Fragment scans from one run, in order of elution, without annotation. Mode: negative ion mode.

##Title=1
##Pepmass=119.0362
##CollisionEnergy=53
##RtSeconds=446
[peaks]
72.9934,256
75.0088,278
91.9743,139
119.0365,1000

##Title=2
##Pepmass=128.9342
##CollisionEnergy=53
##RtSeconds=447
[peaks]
56.8305,675
73.6914,742
76.2910,803
79.9277,887
84.9438,1000
90.7157,690
97.9421,679
102.2819,930
124.2344,784

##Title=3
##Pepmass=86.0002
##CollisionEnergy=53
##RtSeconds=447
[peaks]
63.8318,296
77.1929,233
86.0001,1000

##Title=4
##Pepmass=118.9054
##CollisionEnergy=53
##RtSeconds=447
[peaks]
65.9096,455
70.9622,386
72.9934,637
75.0090,1000

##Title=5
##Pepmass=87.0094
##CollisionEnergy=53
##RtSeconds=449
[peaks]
50.7877,119
56.9224,141
74.8774,142
87.0093,1000

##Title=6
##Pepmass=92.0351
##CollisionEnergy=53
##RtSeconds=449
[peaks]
53.8970,78
59.0134,63
92.0353,1000

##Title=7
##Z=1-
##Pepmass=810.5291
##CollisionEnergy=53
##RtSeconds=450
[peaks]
64.0644,48
78.9594,1000
88.9349,55
148.9916,61
152.9967,95
283.2641,149
343.3367,54
413.4612,50
452.3732,67
521.2312,50
555.1155,61
810.5377,148

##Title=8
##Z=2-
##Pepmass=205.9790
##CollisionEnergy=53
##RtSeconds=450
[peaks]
65.6665,40
68.4507,46
78.7628,44
78.9192,114
79.9577,1000
80.9174,139
80.9564,42
91.0196,84
97.5078,45
102.2745,56
133.9154,51
166.0011,294
166.5027,142
195.0452,103
196.0506,59
220.4980,55
223.0401,99
224.0448,84
249.2679,59
252.0439,303
253.0478,181

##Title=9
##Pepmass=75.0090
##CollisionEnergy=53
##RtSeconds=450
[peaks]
52.4509,104
52.4694,105
56.2968,93
56.8997,96
63.2466,120
75.0090,1000

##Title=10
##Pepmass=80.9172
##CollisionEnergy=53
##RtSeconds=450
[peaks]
73.7882,11
80.9172,1000

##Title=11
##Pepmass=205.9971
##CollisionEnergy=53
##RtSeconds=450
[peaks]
79.9577,1000
91.0197,65
132.0227,35
166.0010,124
167.0519,34
195.0453,155

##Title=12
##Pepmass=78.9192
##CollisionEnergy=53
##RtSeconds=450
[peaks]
54.1559,10
78.9192,1000

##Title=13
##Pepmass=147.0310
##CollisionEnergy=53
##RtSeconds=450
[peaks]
53.0514,449
57.0345,675
66.0666,357
85.0300,592
85.9507,399
87.0095,599
91.9741,1000
130.9993,402
147.0309,545

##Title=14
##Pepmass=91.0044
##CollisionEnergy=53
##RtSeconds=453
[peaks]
56.2250,802
73.7650,1000

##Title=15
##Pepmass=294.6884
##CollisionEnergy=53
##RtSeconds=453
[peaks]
78.9192,1000
80.9172,552
294.6892,302

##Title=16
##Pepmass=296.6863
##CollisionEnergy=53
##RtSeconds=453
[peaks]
78.9192,411
80.9172,1000
296.6863,302

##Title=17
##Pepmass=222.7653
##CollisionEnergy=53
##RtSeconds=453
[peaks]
78.9192,950
80.9173,671
84.0201,50
91.9758,65
121.0492,47
222.7651,1000

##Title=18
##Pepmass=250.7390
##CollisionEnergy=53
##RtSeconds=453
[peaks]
78.9192,1000
80.9172,918
91.9764,63
225.1913,37
231.8574,39
250.7388,437

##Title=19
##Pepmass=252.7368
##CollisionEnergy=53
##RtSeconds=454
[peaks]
78.9194,249
80.9172,1000
91.9750,54
105.0621,44
252.7366,251

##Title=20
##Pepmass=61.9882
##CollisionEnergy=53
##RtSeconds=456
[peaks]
61.9883,1000

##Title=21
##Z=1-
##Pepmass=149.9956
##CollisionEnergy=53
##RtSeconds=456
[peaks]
91.9731,511
91.9778,375
106.0062,791
115.0283,364
149.9955,1000

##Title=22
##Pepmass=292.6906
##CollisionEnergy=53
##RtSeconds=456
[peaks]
78.9192,1000
80.9174,52
292.6910,218

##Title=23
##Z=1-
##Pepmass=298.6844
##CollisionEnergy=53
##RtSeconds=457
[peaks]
78.9191,59
80.9172,1000
298.6847,250

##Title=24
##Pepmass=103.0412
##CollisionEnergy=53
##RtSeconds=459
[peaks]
57.0344,519
59.0137,1000
73.0296,463
91.9728,286
103.0414,589

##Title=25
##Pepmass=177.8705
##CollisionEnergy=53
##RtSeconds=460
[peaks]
52.8987,53
78.9193,1000
80.9173,805
80.9500,64
89.0905,60
115.9797,72
123.1246,71
160.8451,64

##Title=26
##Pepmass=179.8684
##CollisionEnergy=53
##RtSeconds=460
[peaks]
80.9172,1000
89.9672,65
93.5014,57
93.8143,62
94.1094,66

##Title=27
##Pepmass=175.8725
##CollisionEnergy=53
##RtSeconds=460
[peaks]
53.5071,51
71.4843,52
75.4785,68
78.9193,1000
84.1885,63
93.7137,51

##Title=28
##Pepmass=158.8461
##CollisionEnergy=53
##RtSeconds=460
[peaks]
63.1594,30
78.9192,1000
108.2622,31
154.7116,30

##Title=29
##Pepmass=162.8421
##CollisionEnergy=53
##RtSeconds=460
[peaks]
80.9173,1000
91.9755,116
122.7858,33
125.7850,32
162.8419,72

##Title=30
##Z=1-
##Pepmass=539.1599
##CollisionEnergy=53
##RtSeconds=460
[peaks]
78.9595,1000
80.9173,100
91.9761,55
152.9971,225
457.2360,192

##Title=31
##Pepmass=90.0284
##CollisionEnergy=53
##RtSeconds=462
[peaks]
54.2872,27
63.0627,29
78.0980,29
90.0285,1000

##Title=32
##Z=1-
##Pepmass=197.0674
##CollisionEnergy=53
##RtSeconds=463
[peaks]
86.5520,792
87.1187,909
91.9729,1000
93.1338,865
110.5060,742
129.3247,785
165.7768,799

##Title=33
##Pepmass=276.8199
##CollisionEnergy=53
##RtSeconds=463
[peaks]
73.8861,202
78.9192,683
80.9174,1000
91.9743,375
171.9953,196
177.8692,217
257.7972,234
260.8666,229

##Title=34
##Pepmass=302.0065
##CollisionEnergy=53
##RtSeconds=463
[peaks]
78.9193,72
80.9172,1000
91.9769,37
99.8541,32
136.9210,37

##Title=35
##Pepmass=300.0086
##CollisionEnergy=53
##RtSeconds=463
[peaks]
52.8630,33
56.3704,39
78.9192,1000
80.9174,117
84.6847,48
91.9743,81
148.4186,45
148.6623,43
165.7482,41

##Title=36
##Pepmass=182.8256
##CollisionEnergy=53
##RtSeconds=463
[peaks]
78.9192,1000
80.8908,32
80.9172,939
91.9715,47
91.9762,57
154.8741,33
182.8256,431

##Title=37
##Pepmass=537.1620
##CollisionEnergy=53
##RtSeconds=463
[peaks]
75.8794,31
78.9192,119
78.9594,1000
96.9707,39
152.9969,277
244.7896,31
325.8794,34
382.7935,31
457.2367,206

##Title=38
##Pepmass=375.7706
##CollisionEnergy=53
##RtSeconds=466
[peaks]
294.6887,1000
296.6866,918

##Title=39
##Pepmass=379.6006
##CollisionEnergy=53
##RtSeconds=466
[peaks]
80.9173,1000
91.9738,169
236.1792,89
298.6848,238

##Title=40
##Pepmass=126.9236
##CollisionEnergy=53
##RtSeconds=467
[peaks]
50.1860,109
51.4295,93
52.4009,95
53.1844,107
62.9796,107
76.8539,114
80.9172,1000
108.4527,143

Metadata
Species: Rattus norvegicus
MS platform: Thermo Q Exactive Orbitrap
Time: 3 weeks treatment
Health: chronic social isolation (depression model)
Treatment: vehicle (saline)
Material: serum
Sample: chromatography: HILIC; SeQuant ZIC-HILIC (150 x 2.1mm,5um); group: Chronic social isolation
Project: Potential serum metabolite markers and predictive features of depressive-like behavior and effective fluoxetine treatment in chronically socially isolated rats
